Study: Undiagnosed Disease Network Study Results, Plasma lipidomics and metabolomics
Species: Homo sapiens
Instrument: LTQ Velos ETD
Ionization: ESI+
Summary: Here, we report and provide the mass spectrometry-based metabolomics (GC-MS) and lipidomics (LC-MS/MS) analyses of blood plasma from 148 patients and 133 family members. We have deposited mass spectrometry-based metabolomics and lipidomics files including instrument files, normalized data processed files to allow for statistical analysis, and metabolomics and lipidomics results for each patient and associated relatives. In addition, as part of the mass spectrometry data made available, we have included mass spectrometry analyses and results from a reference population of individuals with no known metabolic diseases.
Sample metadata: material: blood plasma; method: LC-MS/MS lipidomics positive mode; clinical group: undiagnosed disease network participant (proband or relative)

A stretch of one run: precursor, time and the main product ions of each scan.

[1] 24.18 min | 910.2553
[147.0659, 23]
[149.0450, 89]
[151.0414, 24]
[221.0847, 91]
[222.0851, 37]
[223.0806, 40]
[225.0431, 52]
[227.0401, 29]
[239.0953, 26]
[281.0507, 46]
[282.0519, 26]
[283.0482, 42]
[285.0101, 25]
[287.0060, 23]
[299.0624, 34]
[300.0626, 25]
[301.0593, 37]
[341.0182, 60]
[342.0182, 48]
[343.0155, 73]
[355.0702, 68]
[356.0713, 59]
[357.0677, 100]
[358.0691, 32]
[359.0305, 47]
[360.0281, 30]
[361.0261, 57]
[431.0874, 33]

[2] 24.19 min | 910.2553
[221.1188, 3]
[267.0448, 5]
[269.0090, 4]
[281.0590, 6]
[282.1034, 4]
[283.0638, 6]
[341.0502, 10]
[342.1389, 10]
[343.0125, 18]
[344.0708, 5]
[345.0777, 4]
[355.0229, 30]
[356.0509, 23]
[357.0399, 47]
[358.0328, 18]
[359.0281, 13]
[360.0559, 3]
[361.0436, 4]
[429.0927, 42]
[430.1280, 43]
[431.0939, 100]
[432.0613, 48]
[433.0966, 38]
[504.1860, 5]
[505.1205, 5]
[506.1492, 4]
[507.0906, 5]
[893.1556, 22]

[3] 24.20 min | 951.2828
[311.3792, 31]
[312.3397, 25]
[430.3600, 26]
[467.7897, 17]
[530.3456, 20]
[535.1359, 46]
[548.5984, 100]
[549.7382, 39]
[565.2760, 44]
[577.4321, 22]
[730.0438, 18]
[766.8226, 34]
[781.4703, 19]
[783.3964, 66]
[804.5422, 26]
[821.4545, 20]
[861.8758, 18]
[863.1487, 27]
[866.7243, 45]
[875.2986, 28]
[891.4534, 68]
[892.7612, 38]
[915.7289, 16]
[920.2225, 28]
[931.7997, 40]
[933.8706, 60]
[934.7269, 37]
[936.7812, 27]

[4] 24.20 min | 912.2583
[269.1031, 6]
[281.1232, 6]
[282.0619, 8]
[283.0883, 12]
[341.0066, 9]
[342.0071, 10]
[343.0339, 22]
[344.0508, 13]
[345.0423, 11]
[355.0864, 22]
[356.1190, 29]
[357.0820, 62]
[358.0773, 38]
[359.0671, 33]
[360.0662, 12]
[361.0356, 8]
[429.1110, 27]
[430.1182, 41]
[431.1281, 100]
[432.1141, 95]
[433.0831, 84]
[434.0817, 32]
[435.1050, 16]
[505.2372, 6]
[506.2515, 8]
[507.2073, 7]
[894.2073, 15]
[895.2333, 17]

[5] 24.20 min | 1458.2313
[1173.1306, 3]
[1232.4237, 2]
[1233.1381, 8]
[1246.5140, 3]
[1247.2119, 12]
[1261.2064, 6]
[1281.9988, 2]
[1296.0985, 2]
[1320.4675, 2]
[1321.2659, 25]
[1335.0732, 100]
[1335.7489, 3]
[1350.5164, 13]
[1351.2633, 32]
[1370.0449, 4]
[1408.7107, 14]
[1409.3142, 21]
[1422.1136, 4]
[1423.1475, 23]
[1424.8572, 9]
[1425.5206, 3]
[1440.4425, 3]
[1441.1622, 9]

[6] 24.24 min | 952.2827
[149.0444, 63]
[201.0785, 43]
[212.8198, 37]
[221.0838, 57]
[281.0515, 62]
[299.0688, 52]
[342.3134, 46]
[355.0714, 52]
[359.0280, 100]
[360.0252, 64]
[412.2419, 44]
[415.0424, 52]
[472.5596, 43]
[487.5383, 48]
[500.4432, 44]
[535.6400, 49]
[549.4412, 41]
[595.0138, 48]
[596.9315, 39]
[655.4915, 49]

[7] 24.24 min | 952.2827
[267.1323, 20]
[281.1257, 55]
[282.2117, 19]
[341.1495, 38]
[342.0974, 48]
[355.0645, 70]
[356.1543, 39]
[415.1443, 43]
[416.1624, 27]
[429.1956, 54]
[430.1293, 38]
[490.1252, 20]
[548.5483, 20]
[574.6603, 32]
[721.3970, 22]
[821.5776, 24]
[834.6530, 21]
[837.8317, 42]
[849.4966, 22]
[865.2526, 46]
[866.2213, 45]
[867.7737, 19]
[878.8376, 20]
[892.8552, 22]
[893.7480, 100]
[894.7533, 65]
[934.5862, 40]
[935.8774, 51]

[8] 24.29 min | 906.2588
[147.0657, 13]
[149.0450, 43]
[167.0560, 6]
[184.0734, 17]
[207.0326, 12]
[209.0117, 4]
[221.0845, 68]
[225.0431, 39]
[239.0951, 21]
[266.9991, 13]
[281.0511, 49]
[285.0099, 25]
[295.1030, 6]
[299.0619, 37]
[324.9849, 3]
[326.9655, 5]
[341.0179, 81]
[344.9771, 8]
[355.0703, 100]
[359.0288, 62]
[400.9854, 17]
[415.0371, 17]
[418.9959, 5]
[429.0886, 33]
[475.0035, 4]
[489.0547, 3]

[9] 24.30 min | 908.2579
[149.0450, 77]
[151.0417, 15]
[207.0311, 17]
[221.0846, 100]
[222.0843, 20]
[223.0808, 18]
[225.0435, 48]
[239.0952, 29]
[281.0512, 51]
[282.0520, 20]
[283.0476, 17]
[285.0099, 38]
[299.0619, 57]
[300.0620, 14]
[301.0593, 15]
[341.0177, 81]
[342.0176, 36]
[343.0161, 50]
[355.0703, 99]
[356.0703, 44]
[357.0682, 49]
[359.0286, 64]
[360.0293, 33]
[361.0267, 33]
[400.9850, 17]
[415.0368, 16]
[429.0882, 33]
[431.0838, 19]

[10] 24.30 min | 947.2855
[399.4432, 2]
[413.3594, 3]
[649.0181, 5]
[681.1937, 5]
[815.7415, 100]
[816.9001, 5]
[837.7694, 4]
[863.3917, 5]
[868.2164, 3]
[873.7399, 2]
[887.7753, 4]
[907.8970, 3]
[908.7341, 2]
[911.6367, 2]
[912.8087, 6]
[917.6927, 3]
[924.7648, 5]
[928.7529, 5]
[930.1308, 2]
[930.8902, 2]

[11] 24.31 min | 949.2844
[309.2944, 25]
[376.0749, 12]
[408.4984, 51]
[547.8789, 43]
[563.7335, 29]
[599.5248, 29]
[609.6160, 24]
[618.4758, 22]
[619.5406, 19]
[635.5811, 14]
[675.7773, 27]
[750.4887, 36]
[792.7677, 8]
[802.8030, 69]
[806.7842, 69]
[816.7761, 40]
[818.0419, 100]
[867.0007, 19]
[916.7200, 47]
[919.3772, 82]
[922.8492, 71]
[930.4372, 62]
[932.7447, 54]
[939.0822, 46]
[940.9358, 38]

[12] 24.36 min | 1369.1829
[1247.2264, 2]
[1248.1541, 11]
[1335.4908, 19]
[1336.1631, 100]
[1351.4730, 5]
[1352.1343, 17]

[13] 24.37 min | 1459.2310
[1026.2045, 3]
[1159.2181, 3]
[1160.2155, 4]
[1174.2709, 3]
[1233.1375, 7]
[1234.1343, 17]
[1247.3198, 10]
[1248.2656, 23]
[1262.3066, 13]
[1321.2120, 19]
[1322.2284, 78]
[1334.5398, 5]
[1335.7556, 72]
[1336.4246, 100]
[1351.6403, 28]
[1352.3577, 34]
[1353.3827, 2]
[1410.1980, 99]
[1422.9569, 2]
[1424.2789, 31]
[1425.4292, 8]
[1426.2731, 41]
[1434.9135, 2]
[1440.8572, 3]
[1442.2557, 28]

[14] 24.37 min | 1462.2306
[866.4086, 11]
[1102.3009, 12]
[1235.1251, 3]
[1249.1409, 5]
[1250.1777, 17]
[1251.1628, 24]
[1252.0771, 9]
[1264.1516, 6]
[1322.8744, 11]
[1324.4150, 31]
[1325.3540, 47]
[1326.2394, 4]
[1337.3143, 8]
[1338.7764, 58]
[1339.4797, 14]
[1340.4983, 11]
[1346.4015, 6]
[1354.4767, 4]
[1355.1508, 8]
[1399.2303, 6]
[1412.2651, 36]
[1413.1678, 100]
[1413.8846, 6]
[1426.6234, 4]
[1427.6533, 39]
[1428.6667, 21]
[1429.5565, 31]
[1444.8439, 20]

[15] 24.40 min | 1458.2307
[1145.1460, 3]
[1159.1595, 5]
[1173.2961, 3]
[1233.1666, 22]
[1246.5779, 5]
[1247.2421, 27]
[1261.3552, 7]
[1320.5288, 8]
[1321.1990, 48]
[1334.6531, 27]
[1335.2756, 100]
[1350.4945, 7]
[1351.1718, 35]
[1408.5941, 14]
[1409.2731, 54]
[1410.0813, 2]
[1422.6256, 9]
[1423.2855, 26]
[1424.3684, 4]
[1425.2750, 17]
[1440.1544, 3]
[1441.3252, 16]

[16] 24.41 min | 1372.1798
[1249.9221, 3]
[1251.2283, 12]
[1338.3500, 19]
[1339.2206, 100]
[1355.0498, 14]

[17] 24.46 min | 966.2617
[147.0657, 17]
[149.0451, 69]
[167.0556, 9]
[207.0326, 15]
[209.0120, 5]
[221.0847, 79]
[223.0638, 4]
[225.0433, 48]
[239.0951, 25]
[266.9997, 14]
[281.0514, 100]
[283.0308, 3]
[285.0098, 30]
[295.1032, 5]
[299.0621, 75]
[324.9861, 5]
[326.9664, 11]
[341.0183, 90]
[344.9772, 16]
[355.0705, 84]
[359.0289, 74]
[400.9853, 18]
[415.0370, 48]
[418.9941, 6]
[429.0891, 26]
[460.9537, 3]
[475.0031, 7]
[503.1079, 3]

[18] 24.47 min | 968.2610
[147.0658, 19]
[149.0450, 100]
[207.0328, 15]
[221.0845, 99]
[222.0853, 19]
[225.0432, 68]
[239.0953, 30]
[281.0512, 94]
[282.0515, 34]
[283.0486, 24]
[285.0101, 30]
[299.0620, 72]
[300.0637, 22]
[301.0593, 22]
[341.0185, 75]
[342.0187, 38]
[343.0165, 35]
[344.9747, 15]
[355.0700, 72]
[356.0714, 27]
[357.0669, 32]
[359.0286, 63]
[360.0287, 30]
[361.0262, 23]
[415.0378, 35]
[416.0368, 19]
[417.0349, 20]
[429.0897, 18]

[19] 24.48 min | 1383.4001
[325.3554, 8]
[341.0993, 9]
[355.1495, 34]
[356.0753, 31]
[357.0781, 11]
[371.1340, 16]
[429.1464, 54]
[430.1505, 26]
[431.2111, 25]
[445.4647, 7]
[503.2024, 25]
[505.3604, 13]
[837.7606, 16]
[888.1638, 9]
[906.1941, 8]
[1113.3340, 11]
[1189.3076, 11]
[1202.1443, 8]
[1221.8076, 8]
[1293.3090, 11]
[1296.2068, 38]
[1317.7341, 12]
[1319.2317, 19]
[1333.3872, 26]
[1334.4291, 59]
[1335.4150, 100]
[1348.7291, 22]
[1349.4606, 39]

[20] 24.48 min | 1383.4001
[327.1180, 7]
[340.9979, 23]
[342.0676, 7]
[355.1010, 48]
[356.0798, 35]
[429.1735, 45]
[430.1191, 20]
[445.2100, 10]
[503.1724, 24]
[504.2949, 18]
[577.1722, 10]
[578.0173, 8]
[651.0026, 10]
[977.1296, 9]
[1011.3510, 10]
[1112.3033, 8]
[1220.5804, 13]
[1277.9348, 9]
[1295.0103, 29]
[1295.9365, 9]
[1323.9094, 11]
[1331.7571, 22]
[1332.7008, 40]
[1333.7806, 74]
[1334.4822, 100]
[1347.7477, 21]
[1348.5304, 19]
[1367.6111, 8]

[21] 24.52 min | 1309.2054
[1101.1725, 2]
[1115.1157, 3]
[1188.3396, 3]
[1189.1659, 16]
[1275.7209, 3]
[1277.1014, 100]
[1292.5372, 4]
[1293.2140, 15]

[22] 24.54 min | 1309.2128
[1100.2302, 3]
[1114.1029, 4]
[1187.5347, 9]
[1188.3212, 22]
[1275.5903, 24]
[1276.2821, 100]
[1292.1483, 33]

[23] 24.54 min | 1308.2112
[1099.1500, 3]
[1113.2089, 4]
[1187.1672, 24]
[1275.1464, 100]
[1291.1553, 25]

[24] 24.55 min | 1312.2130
[1117.2128, 3]
[1189.2970, 2]
[1190.2543, 4]
[1191.0930, 17]
[1279.0023, 100]
[1279.7188, 3]
[1294.0671, 3]
[1295.0931, 27]

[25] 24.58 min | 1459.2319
[669.3541, 7]
[684.1329, 10]
[851.9760, 5]
[1027.1399, 6]
[1116.3379, 9]
[1146.2902, 10]
[1158.9187, 13]
[1160.0565, 5]
[1161.2310, 6]
[1235.2235, 22]
[1248.3318, 17]
[1249.2308, 49]
[1260.5197, 8]
[1322.2417, 8]
[1323.1665, 77]
[1336.9962, 100]
[1338.2782, 11]
[1339.4822, 11]
[1353.2921, 9]
[1372.1770, 27]
[1401.1381, 5]
[1410.2926, 24]
[1411.1737, 66]
[1419.9988, 10]
[1425.1545, 79]
[1426.2191, 19]
[1427.1124, 12]
[1443.2788, 14]

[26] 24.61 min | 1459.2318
[1146.2047, 2]
[1160.0480, 2]
[1174.3862, 2]
[1233.4070, 3]
[1234.1241, 7]
[1247.1091, 2]
[1248.0828, 17]
[1261.3772, 3]
[1262.3102, 4]
[1320.9584, 3]
[1322.1599, 34]
[1335.2593, 24]
[1336.3005, 100]
[1351.6018, 21]
[1352.3088, 31]
[1369.8685, 2]
[1409.5491, 7]
[1410.2823, 36]
[1423.1780, 7]
[1424.2089, 40]
[1426.0524, 18]
[1441.7832, 10]
[1442.4282, 7]
[1443.6799, 3]

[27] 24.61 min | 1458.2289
[1159.1747, 3]
[1173.1388, 3]
[1233.0322, 10]
[1247.0216, 16]
[1261.1296, 4]
[1321.0627, 29]
[1333.5890, 2]
[1335.1428, 100]
[1349.7864, 3]
[1350.5796, 10]
[1351.2972, 42]
[1370.2471, 2]
[1409.1298, 35]
[1422.6752, 10]
[1423.3102, 26]
[1424.6060, 5]
[1425.3528, 10]
[1440.7010, 6]
[1441.4037, 8]

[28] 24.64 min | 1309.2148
[1101.0468, 3]
[1102.1178, 7]
[1116.2239, 5]
[1189.1702, 11]
[1190.0912, 36]
[1202.8738, 2]
[1204.1304, 3]
[1278.0566, 100]
[1293.9814, 53]

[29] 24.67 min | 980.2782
[147.0658, 18]
[149.0450, 72]
[167.0554, 9]
[207.0327, 17]
[209.0114, 5]
[221.0847, 91]
[225.0433, 49]
[239.0951, 28]
[266.9994, 16]
[281.0513, 100]
[283.0314, 3]
[285.0099, 30]
[295.1037, 7]
[299.0621, 72]
[324.9868, 5]
[326.9666, 11]
[341.0182, 94]
[342.9958, 2]
[344.9764, 16]
[355.0706, 91]
[359.0288, 75]
[400.9854, 17]
[415.0373, 46]
[418.9963, 5]
[429.0889, 23]
[460.9535, 3]
[475.0042, 8]
[503.1093, 2]

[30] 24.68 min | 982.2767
[147.0659, 20]
[149.0450, 90]
[207.0322, 20]
[221.0847, 100]
[222.0851, 24]
[225.0433, 55]
[239.0952, 31]
[266.9996, 14]
[281.0512, 88]
[282.0514, 27]
[283.0487, 23]
[285.0099, 28]
[299.0619, 68]
[300.0624, 21]
[301.0589, 20]
[341.0181, 78]
[342.0186, 30]
[343.0161, 33]
[355.0701, 71]
[356.0717, 31]
[357.0681, 35]
[359.0288, 63]
[360.0285, 23]
[361.0269, 25]
[415.0370, 28]
[416.0360, 20]
[417.0351, 23]
[429.0865, 17]

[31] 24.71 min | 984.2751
[281.0418, 62]
[282.0667, 44]
[283.0187, 49]
[284.0934, 17]
[285.1006, 9]
[299.1277, 16]
[300.0546, 10]
[301.0682, 18]
[341.0521, 27]
[342.0850, 15]
[343.0422, 22]
[355.0731, 29]
[356.1359, 24]
[357.0988, 39]
[358.1953, 23]
[359.1284, 14]
[417.0789, 10]
[429.1727, 47]
[430.1357, 62]
[431.1302, 100]
[432.0966, 45]
[433.2119, 34]
[503.2217, 31]
[504.1506, 41]
[505.1332, 90]
[506.1216, 58]
[507.1115, 34]
[967.1184, 49]

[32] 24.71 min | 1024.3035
[307.7793, 24]
[355.2402, 51]
[423.3466, 100]
[429.2940, 15]
[503.2841, 45]
[609.0469, 47]
[621.5080, 19]
[669.1921, 53]
[723.3547, 68]
[725.3918, 56]
[737.5179, 79]
[745.6594, 20]
[754.5979, 34]
[806.7701, 32]
[907.8331, 29]
[924.2797, 49]
[965.9442, 29]
[979.0632, 62]
[995.7748, 35]
[1007.0414, 36]

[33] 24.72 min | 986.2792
[281.0194, 38]
[282.0554, 33]
[283.0593, 62]
[284.0012, 34]
[285.0152, 20]
[301.0641, 14]
[342.0264, 13]
[343.1088, 29]
[344.0355, 18]
[355.1732, 18]
[356.0933, 23]
[357.0669, 49]
[358.0943, 30]
[359.1125, 27]
[429.1313, 25]
[430.1226, 42]
[431.0984, 100]
[432.0704, 69]
[433.0878, 75]
[434.0898, 24]
[504.1436, 25]
[505.1069, 66]
[506.1474, 72]
[507.0799, 83]
[508.0897, 30]
[509.1634, 17]
[968.5065, 19]
[969.3564, 40]

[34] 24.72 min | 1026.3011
[281.1102, 79]
[299.2080, 14]
[341.1050, 100]
[355.1666, 63]
[415.1188, 27]
[429.1123, 32]
[462.3154, 27]
[488.9496, 14]
[497.0258, 22]
[503.1872, 34]
[563.3883, 18]
[571.2227, 18]
[596.5676, 19]
[646.5155, 18]
[684.8071, 18]
[710.4375, 17]
[716.2170, 14]
[805.1688, 39]
[841.6360, 29]
[852.6417, 24]
[938.0745, 48]
[941.1133, 17]
[966.6619, 40]
[967.2715, 26]
[983.8834, 21]
[992.8938, 13]
[1001.4780, 14]
[1008.7548, 34]

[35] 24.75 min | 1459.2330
[503.2876, 5]
[654.9757, 5]
[808.9968, 8]
[851.7207, 9]
[1029.2106, 7]
[1148.0287, 2]
[1161.8923, 6]
[1234.1240, 17]
[1235.1075, 11]
[1249.2413, 14]
[1263.2603, 10]
[1323.3280, 27]
[1336.9872, 100]
[1351.2859, 7]
[1352.9980, 5]
[1354.0471, 3]
[1387.7694, 5]
[1393.1139, 7]
[1398.2938, 4]
[1411.0482, 15]
[1412.3756, 10]
[1423.7581, 18]
[1424.5907, 52]
[1425.3040, 57]
[1427.0533, 34]
[1443.2460, 14]
[1445.2081, 9]

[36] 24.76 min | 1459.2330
[1112.6945, 2]
[1159.9952, 4]
[1234.0676, 6]
[1247.2845, 6]
[1248.1138, 20]
[1261.2161, 3]
[1262.1053, 19]
[1321.2931, 7]
[1322.1394, 17]
[1334.5715, 3]
[1335.5042, 37]
[1336.1516, 100]
[1337.3077, 2]
[1351.3245, 17]
[1352.2018, 36]
[1410.0498, 34]
[1422.6285, 2]
[1423.5525, 19]
[1424.1816, 53]
[1425.3301, 3]
[1426.0863, 11]
[1441.3073, 5]
[1442.2375, 19]

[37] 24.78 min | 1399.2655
[1100.3599, 2]
[1101.1628, 2]
[1175.2471, 8]
[1188.3505, 4]
[1189.2708, 19]
[1203.3904, 3]
[1262.3098, 6]
[1263.2743, 18]
[1275.5695, 9]
[1276.5983, 36]
[1277.3101, 100]
[1291.6946, 7]
[1293.1012, 40]
[1293.8639, 7]
[1312.0769, 2]
[1350.1088, 6]
[1350.8749, 6]
[1351.4983, 22]
[1364.6490, 6]
[1365.4789, 17]
[1366.6055, 2]
[1367.3674, 7]
[1382.9116, 6]
[1383.6224, 2]

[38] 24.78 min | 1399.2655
[1100.1431, 3]
[1174.1742, 5]
[1187.3688, 4]
[1188.2467, 13]
[1202.3185, 3]
[1261.5194, 3]
[1262.3490, 12]
[1276.0931, 100]
[1291.3250, 6]
[1292.2476, 28]
[1349.2649, 4]
[1350.2711, 20]
[1364.2111, 16]
[1365.2190, 3]
[1366.2876, 6]
[1382.2445, 10]

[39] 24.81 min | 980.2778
[109.9474, 3]
[147.0656, 14]
[149.0450, 72]
[167.0551, 10]
[207.0325, 16]
[209.0122, 6]
[221.0847, 92]
[225.0434, 56]
[239.0952, 27]
[266.9994, 12]
[281.0513, 100]
[283.0316, 3]
[285.0101, 28]
[295.1015, 4]
[297.0400, 3]
[299.0620, 70]
[326.9642, 12]
[341.0183, 92]
[344.9764, 15]
[355.0704, 86]
[359.0289, 65]
[400.9854, 13]
[415.0375, 51]
[418.9979, 6]
[429.0885, 23]
[475.0047, 5]
[613.9541, 4]
[881.3969, 3]

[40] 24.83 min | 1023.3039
[414.1327, 16]
[429.1106, 11]
[463.3945, 19]
[511.4872, 17]
[517.4147, 6]
[531.8594, 16]
[576.5466, 29]
[603.0460, 30]
[611.5621, 9]
[624.3666, 13]
[630.5267, 17]
[636.7692, 10]
[724.6321, 16]
[743.4672, 16]
[749.7009, 9]
[826.6960, 8]
[829.7994, 19]
[835.5652, 29]
[919.5597, 10]
[963.8240, 24]
[985.7777, 26]
[986.5538, 29]
[993.4684, 29]
[995.5454, 25]
[1005.2007, 100]
[1006.2560, 35]
[1019.5488, 9]
[1021.7247, 17]

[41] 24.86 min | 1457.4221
[325.1002, 8]
[327.1219, 9]
[327.8707, 8]
[341.0286, 25]
[342.1308, 12]
[355.0223, 32]
[356.1307, 17]
[370.8894, 12]
[429.1565, 62]
[430.1661, 37]
[445.2311, 19]
[503.1306, 68]
[504.1263, 20]
[577.3399, 11]
[964.3223, 8]
[977.2202, 8]
[1094.8678, 9]
[1169.6799, 13]
[1393.0687, 8]
[1393.8394, 10]
[1394.6448, 9]
[1396.7953, 19]
[1406.5275, 26]
[1407.6122, 61]
[1408.2808, 100]
[1422.2687, 78]
[1425.2504, 10]
[1442.7903, 10]

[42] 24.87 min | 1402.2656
[838.4795, 2]
[1101.1627, 2]
[1102.1410, 3]
[1103.1372, 5]
[1177.2356, 4]
[1188.2974, 3]
[1189.3757, 2]
[1190.3740, 7]
[1191.2710, 14]
[1205.1490, 3]
[1218.5253, 2]
[1264.3480, 4]
[1265.2438, 11]
[1277.2765, 12]
[1278.3444, 37]
[1279.2686, 100]
[1280.3348, 3]
[1292.4753, 5]
[1294.0808, 11]
[1295.2666, 42]
[1297.2574, 2]
[1352.6749, 4]
[1353.3508, 10]
[1367.2789, 18]
[1369.0739, 7]
[1384.3286, 3]
[1385.4154, 4]

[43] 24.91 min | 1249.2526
[967.2041, 3]
[1041.2096, 7]
[1054.4342, 3]
[1055.2727, 8]
[1128.5365, 8]
[1129.2705, 26]
[1143.3036, 11]
[1162.1965, 3]
[1200.8357, 6]
[1201.4780, 20]
[1216.6865, 38]
[1217.3636, 100]
[1231.7775, 3]
[1233.2040, 40]

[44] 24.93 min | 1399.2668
[882.7603, 3]
[1027.1827, 2]
[1101.1353, 5]
[1115.1301, 7]
[1174.1959, 3]
[1175.0986, 4]
[1188.3087, 5]
[1189.1987, 22]
[1202.3126, 2]
[1262.4037, 7]
[1263.3064, 16]
[1275.2927, 3]
[1276.3428, 25]
[1277.2252, 100]
[1291.4001, 3]
[1293.0996, 55]
[1311.9946, 3]
[1351.0198, 22]
[1358.0471, 2]
[1365.1852, 19]
[1366.4404, 4]
[1367.1642, 8]
[1382.6272, 8]
[1383.3834, 2]

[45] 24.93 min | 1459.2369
[355.1786, 5]
[1103.2999, 5]
[1149.0201, 4]
[1160.0885, 5]
[1174.0663, 4]
[1198.9677, 4]
[1222.0984, 5]
[1248.1528, 25]
[1262.0863, 15]
[1321.9705, 5]
[1335.2883, 29]
[1336.2584, 100]
[1337.4684, 7]
[1349.5979, 6]
[1350.6056, 11]
[1351.2716, 8]
[1352.1633, 75]
[1353.9360, 4]
[1371.2268, 5]
[1372.0156, 12]
[1399.0990, 5]
[1409.3051, 7]
[1410.3358, 15]
[1423.7214, 8]
[1424.4318, 24]
[1426.0004, 11]
[1440.3370, 5]
[1442.0262, 13]

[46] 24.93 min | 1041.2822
[147.0662, 18]
[149.0450, 85]
[150.0435, 13]
[207.0332, 13]
[221.0847, 100]
[222.0839, 15]
[225.0431, 61]
[226.0418, 13]
[239.0947, 35]
[266.9987, 22]
[281.0515, 93]
[282.0515, 25]
[283.0486, 28]
[285.0096, 39]
[299.0620, 65]
[300.0619, 22]
[301.0585, 17]
[341.0181, 58]
[342.0183, 28]
[343.0170, 24]
[355.0710, 98]
[356.0708, 38]
[357.0681, 38]
[359.0287, 46]
[360.0280, 13]
[361.0259, 18]
[415.0375, 31]
[416.0378, 16]

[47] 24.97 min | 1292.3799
[266.9924, 10]
[281.0261, 20]
[285.1776, 17]
[324.9002, 24]
[327.1062, 9]
[341.1124, 54]
[342.2449, 12]
[355.0645, 55]
[356.2015, 36]
[371.1086, 68]
[372.2291, 58]
[429.1322, 59]
[430.0380, 58]
[445.1393, 100]
[446.1482, 35]
[503.0964, 29]
[504.0911, 37]
[519.3475, 9]
[520.2600, 21]
[593.5433, 14]
[873.0960, 10]
[1203.3503, 12]
[1205.1571, 35]
[1206.0696, 8]
[1208.9540, 23]
[1232.6583, 8]
[1276.2363, 9]
[1277.3384, 12]

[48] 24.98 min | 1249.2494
[1040.2141, 5]
[1053.4430, 3]
[1054.2225, 5]
[1127.2032, 5]
[1128.2233, 19]
[1142.2393, 9]
[1161.1571, 3]
[1216.1503, 100]
[1216.8307, 3]
[1231.1062, 3]
[1232.2128, 30]

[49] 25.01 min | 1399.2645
[1100.1200, 4]
[1114.1790, 2]
[1173.5219, 3]
[1174.2317, 6]
[1187.5013, 5]
[1188.1521, 23]
[1202.0841, 3]
[1222.9940, 2]
[1237.1062, 3]
[1261.4302, 4]
[1262.2324, 15]
[1275.3344, 24]
[1276.1737, 100]
[1277.0914, 5]
[1290.8022, 8]
[1292.0664, 67]
[1292.8195, 4]
[1310.9568, 8]
[1311.8563, 3]
[1339.1807, 2]
[1349.4784, 4]
[1350.2177, 22]
[1363.5079, 3]
[1364.2781, 22]
[1366.0217, 6]
[1380.7889, 3]
[1381.6849, 4]
[1382.3608, 4]

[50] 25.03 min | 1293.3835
[341.1658, 7]
[342.0733, 4]
[355.2527, 11]
[356.1989, 5]
[357.0011, 4]
[371.2263, 7]
[372.1094, 5]
[429.1356, 9]
[445.2023, 6]
[446.1760, 5]
[447.2564, 7]
[519.1727, 3]
[520.2635, 3]
[522.2653, 4]
[658.6475, 100]
[659.7191, 88]
[965.7418, 3]
[1013.8233, 3]
[1073.1921, 6]
[1195.3157, 3]
[1206.8645, 11]
[1208.0013, 4]
[1235.5790, 4]
[1237.1141, 6]
[1251.6688, 6]
[1276.5254, 4]
[1277.2903, 11]
[1278.2482, 4]

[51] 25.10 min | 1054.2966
[147.0657, 18]
[149.0449, 74]
[167.0555, 9]
[207.0321, 15]
[221.0846, 96]
[222.0848, 19]
[225.0432, 53]
[226.0434, 12]
[239.0950, 30]
[266.9996, 18]
[281.0513, 92]
[282.0518, 30]
[285.0096, 38]
[286.0103, 12]
[299.0619, 61]
[300.0622, 20]
[341.0182, 60]
[342.0186, 25]
[344.9763, 17]
[355.0703, 100]
[356.0712, 45]
[359.0285, 41]
[360.0289, 22]
[400.9850, 18]
[401.9853, 10]
[415.0365, 30]
[416.0379, 18]
[429.0887, 10]
